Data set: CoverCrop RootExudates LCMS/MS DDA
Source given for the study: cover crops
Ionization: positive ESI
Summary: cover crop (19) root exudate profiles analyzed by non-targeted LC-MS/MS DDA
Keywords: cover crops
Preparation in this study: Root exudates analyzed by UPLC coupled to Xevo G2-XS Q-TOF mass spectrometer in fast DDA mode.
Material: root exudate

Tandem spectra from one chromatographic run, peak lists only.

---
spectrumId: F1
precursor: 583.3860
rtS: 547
masses: [83.085, 101.061, 211.110, 233.192, 256.201, 285.150, 301.139, 308.203, 325.286, 416.212, 464.216, 543.093, 543.245, 547.386]
heights: [5, 100, 6, 7, 5, 7, 6, 5, 9, 7, 6, 7, 5, 7]

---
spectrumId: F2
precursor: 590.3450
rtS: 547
masses: [100.112, 208.111, 210.153, 227.106, 229.197, 238.186, 279.171, 294.186, 295.190, 312.181, 351.267, 478.370, 562.372, 573.346]
heights: [4, 5, 14, 5, 4, 11, 5, 100, 15, 5, 9, 14, 8, 6]

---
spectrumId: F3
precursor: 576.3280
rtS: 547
masses: [100.116, 103.038, 210.143, 211.105, 211.121, 237.143, 238.187, 265.102, 297.136, 305.151, 378.237, 528.295, 535.320, 541.357]
heights: [68, 54, 68, 65, 98, 81, 54, 68, 72, 67, 93, 83, 59, 100]

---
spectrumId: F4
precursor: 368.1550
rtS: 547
masses: [123.122, 212.087, 226.099, 240.109, 240.120, 251.104, 294.197, 307.168, 308.174, 309.189, 321.179, 321.196, 322.192, 327.175]
heights: [8, 7, 13, 31, 15, 30, 12, 77, 22, 11, 22, 28, 100, 7]

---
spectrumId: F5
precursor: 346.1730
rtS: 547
masses: [185.097, 200.119, 200.129, 201.125, 212.120, 212.134, 218.129, 218.145, 267.176, 282.196, 282.208, 300.208, 305.151, 306.153]
heights: [18, 100, 25, 8, 5, 5, 35, 5, 31, 13, 10, 16, 69, 5]

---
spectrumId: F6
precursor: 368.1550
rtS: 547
masses: [200.118, 239.117, 240.114, 241.111, 251.103, 251.116, 252.111, 294.169, 307.169, 308.179, 321.183, 322.190, 322.213, 323.197]
heights: [4, 7, 17, 5, 14, 6, 6, 5, 91, 10, 33, 100, 5, 20]

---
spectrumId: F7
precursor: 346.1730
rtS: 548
masses: [185.098, 199.105, 200.120, 201.123, 211.115, 218.131, 267.175, 282.198, 283.200, 285.188, 300.209, 301.218, 305.153, 306.155]
heights: [20, 4, 100, 11, 5, 31, 21, 11, 5, 5, 15, 4, 43, 6]

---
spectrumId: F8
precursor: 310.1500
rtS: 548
masses: [157.064, 171.084, 189.091, 191.142, 203.115, 224.103, 224.120, 225.089, 227.107, 242.111, 253.253, 264.174, 283.172, 292.174]
heights: [65, 58, 89, 82, 48, 88, 100, 54, 51, 73, 49, 64, 72, 88]

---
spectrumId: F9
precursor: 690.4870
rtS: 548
masses: [85.102, 89.062, 133.081, 133.090, 171.173, 177.113, 215.207, 221.137, 241.123, 259.237, 279.179, 357.150, 673.474, 674.480]
heights: [27, 72, 48, 93, 35, 100, 46, 50, 33, 36, 46, 42, 59, 53]

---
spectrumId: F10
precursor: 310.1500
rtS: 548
masses: [121.096, 171.086, 186.116, 191.145, 193.104, 198.111, 199.117, 237.114, 251.149, 260.124, 269.157, 269.194, 283.177, 292.172]
heights: [38, 84, 52, 88, 72, 39, 38, 44, 100, 77, 37, 40, 36, 66]

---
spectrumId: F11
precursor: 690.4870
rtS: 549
masses: [89.060, 89.067, 131.075, 133.084, 133.090, 177.108, 215.197, 259.230, 297.190, 357.149, 673.476, 673.497, 674.470, 690.495]
heights: [71, 23, 18, 88, 60, 25, 25, 52, 28, 21, 27, 24, 22, 100]

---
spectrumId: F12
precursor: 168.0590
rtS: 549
masses: [115.051, 115.059, 127.055, 139.062, 141.070, 151.059, 152.061, 152.068, 153.066, 153.074, 153.080, 165.071, 166.078, 168.061]
heights: [17, 20, 82, 24, 62, 16, 100, 30, 52, 48, 16, 30, 31, 15]

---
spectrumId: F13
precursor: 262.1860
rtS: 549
masses: [69.075, 105.071, 133.102, 147.121, 161.139, 165.050, 165.059, 168.025, 179.113, 194.164, 204.188, 206.102, 246.122, 247.138]
heights: [48, 66, 72, 50, 56, 67, 100, 78, 63, 47, 55, 56, 52, 67]

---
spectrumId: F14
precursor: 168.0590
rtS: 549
masses: [115.054, 127.053, 127.060, 128.060, 139.055, 141.071, 141.079, 142.069, 151.056, 152.064, 153.068, 153.077, 165.069, 166.075]
heights: [21, 46, 22, 14, 39, 33, 11, 12, 12, 100, 94, 34, 16, 16]

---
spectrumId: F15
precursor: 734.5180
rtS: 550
masses: [131.072, 133.086, 135.108, 171.181, 177.119, 215.190, 221.131, 259.231, 309.192, 353.225, 390.174, 675.002, 717.499, 734.509]
heights: [30, 91, 34, 30, 100, 39, 39, 29, 42, 49, 44, 40, 37, 83]

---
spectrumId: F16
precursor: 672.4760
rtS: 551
masses: [101.095, 115.076, 115.082, 117.090, 117.097, 175.131, 175.148, 217.185, 233.170, 291.221, 310.282, 467.295, 501.387, 527.396]
heights: [15, 100, 32, 85, 29, 43, 32, 19, 26, 30, 19, 16, 16, 16]

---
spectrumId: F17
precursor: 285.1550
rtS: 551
masses: [141.075, 147.120, 157.105, 171.080, 172.087, 175.078, 189.090, 189.101, 203.109, 225.080, 239.082, 241.201, 267.171, 268.128]
heights: [16, 14, 12, 22, 13, 29, 100, 44, 13, 11, 13, 12, 14, 12]

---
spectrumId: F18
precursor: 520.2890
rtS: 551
masses: [287.161, 319.191, 319.207, 347.188, 347.202, 348.192, 351.217, 379.213, 380.215, 380.228, 383.247, 411.237, 412.242, 443.271]
heights: [5, 20, 6, 28, 5, 5, 16, 100, 13, 10, 9, 29, 6, 8]

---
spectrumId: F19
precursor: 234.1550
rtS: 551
masses: [96.043, 96.051, 97.057, 110.058, 117.077, 152.106, 152.116, 153.110, 165.074, 191.097, 207.106, 219.077, 219.087, 220.093]
heights: [100, 34, 6, 10, 5, 37, 17, 14, 6, 6, 5, 6, 5, 5]

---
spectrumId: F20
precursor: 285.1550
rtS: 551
masses: [109.105, 147.083, 157.103, 171.088, 175.073, 185.096, 185.140, 189.092, 190.096, 193.107, 229.121, 229.134, 230.122, 267.187]
heights: [11, 14, 19, 23, 26, 16, 21, 100, 11, 12, 16, 21, 10, 25]

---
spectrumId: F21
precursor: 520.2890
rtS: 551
masses: [287.160, 287.170, 291.195, 319.178, 319.197, 347.187, 348.191, 351.215, 352.218, 379.213, 380.212, 380.231, 383.243, 411.243]
heights: [5, 6, 5, 5, 19, 31, 10, 12, 6, 100, 8, 5, 8, 12]

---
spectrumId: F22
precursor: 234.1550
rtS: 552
masses: [68.051, 96.044, 97.055, 109.054, 110.061, 124.089, 136.080, 152.107, 153.110, 191.084, 207.119, 219.081, 219.099, 219.111]
heights: [6, 100, 4, 16, 9, 5, 3, 51, 3, 7, 4, 5, 7, 5]

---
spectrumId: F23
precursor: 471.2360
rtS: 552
masses: [203.194, 235.138, 242.160, 259.175, 260.170, 273.193, 287.159, 287.173, 291.200, 303.168, 319.191, 319.203, 379.212, 441.246]
heights: [14, 20, 13, 57, 15, 30, 27, 21, 100, 13, 63, 20, 20, 15]

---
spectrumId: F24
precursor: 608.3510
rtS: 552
masses: [133.086, 295.183, 296.185, 297.233, 309.158, 313.184, 331.235, 481.056, 523.262, 549.859, 565.401, 580.396, 581.313, 586.364]
heights: [19, 18, 17, 30, 21, 100, 21, 30, 21, 20, 25, 20, 57, 28]

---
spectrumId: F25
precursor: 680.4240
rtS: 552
masses: [297.193, 317.180, 351.158, 352.162, 352.178, 353.167, 353.178, 353.213, 427.056, 587.156, 643.427, 648.335, 663.308, 664.349]
heights: [13, 12, 100, 40, 19, 13, 15, 18, 8, 7, 8, 8, 10, 6]

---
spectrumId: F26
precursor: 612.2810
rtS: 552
masses: [107.086, 199.112, 207.068, 254.123, 265.176, 284.130, 298.201, 323.246, 345.051, 345.064, 526.234, 545.280, 551.223, 572.694]
heights: [17, 18, 29, 18, 54, 31, 38, 24, 100, 66, 26, 17, 20, 21]

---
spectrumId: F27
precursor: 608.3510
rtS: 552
masses: [196.110, 211.111, 251.064, 271.097, 296.209, 310.158, 313.193, 357.155, 373.206, 403.177, 481.773, 572.950, 591.134, 597.792]
heights: [38, 64, 31, 29, 100, 46, 70, 36, 30, 32, 43, 32, 30, 34]

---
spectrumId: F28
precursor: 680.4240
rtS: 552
masses: [164.073, 193.124, 256.131, 301.087, 305.153, 306.154, 309.229, 351.157, 352.160, 353.167, 353.185, 353.218, 354.174, 666.672]
heights: [5, 7, 4, 6, 11, 16, 5, 66, 100, 9, 4, 10, 6, 4]

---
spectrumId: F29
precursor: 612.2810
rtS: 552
masses: [101.100, 229.053, 237.144, 247.057, 298.209, 299.134, 345.058, 357.170, 443.357, 506.367, 564.365, 567.262, 572.960, 594.356]
heights: [14, 19, 30, 22, 35, 15, 100, 14, 16, 35, 32, 30, 18, 18]

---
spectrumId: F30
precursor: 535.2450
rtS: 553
masses: [93.078, 240.093, 241.106, 242.104, 242.116, 281.199, 317.139, 317.152, 317.166, 318.161, 333.079, 357.143, 517.363, 518.350]
heights: [4, 3, 100, 4, 3, 3, 3, 6, 11, 5, 5, 3, 5, 6]
